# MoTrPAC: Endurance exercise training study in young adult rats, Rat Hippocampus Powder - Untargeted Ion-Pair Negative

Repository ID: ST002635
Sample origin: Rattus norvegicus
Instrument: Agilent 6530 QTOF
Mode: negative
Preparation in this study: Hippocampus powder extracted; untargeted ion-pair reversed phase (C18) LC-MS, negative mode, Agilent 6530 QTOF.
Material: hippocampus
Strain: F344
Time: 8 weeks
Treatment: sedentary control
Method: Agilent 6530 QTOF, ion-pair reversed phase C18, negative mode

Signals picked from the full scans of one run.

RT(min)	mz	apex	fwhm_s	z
2.46	565.031	1.3e3	6	-
2.46	760.157	1.3e3	10	-
2.46	115.921	1.2e3	18	-
2.46	775.168	1.2e3	9	-
2.46	498.019	1.2e3	8	-
2.48	441.006	3.2e3	11	-
2.48	423.035	3.1e3	12	-
2.48	534.069	2.5e3	9	-
2.48	370.080	2.1e3	23	-
2.48	416.017	2.0e3	17	-
2.48	111.021	2.0e3	12	-
2.48	536.057	1.9e3	14	-
2.48	523.007	1.7e3	12	-
2.48	610.057	1.6e3	12	-
2.48	658.112	1.4e3	5	-
2.48	429.051	1.4e3	11	-
2.48	451.984	1.3e3	8	-
2.48	382.981	1.3e3	17	-
2.48	567.028	1.2e3	7	-
2.50	560.144	2.0e3	6	-
2.50	628.042	1.7e3	22	-
2.50	342.988	1.6e3	7	-
2.50	443.001	1.4e3	13	-
2.50	692.059	1.4e3	9	-
2.50	581.019	1.2e3	12	-
2.51	587.042	1.5e3	8	-
2.51	710.046	1.3e3	11	-
2.51	559.045	1.2e3	6	-
2.53	505.035	2.3e3	13	-
2.55	525.005	1.4e3	5	-
2.55	616.078	1.3e3	11	-
2.56	141.017	1.7e3	37	-
2.58	217.003	3.0e3	19	-
2.58	516.992	1.5e3	13	-
2.58	640.965	1.5e3	14	-
2.58	720.975	1.2e3	21	-
2.60	638.972	2.1e3	20	-
2.60	474.968	2.0e3	26	-
2.60	620.998	1.8e3	16	-
2.60	381.009	1.7e3	24	-
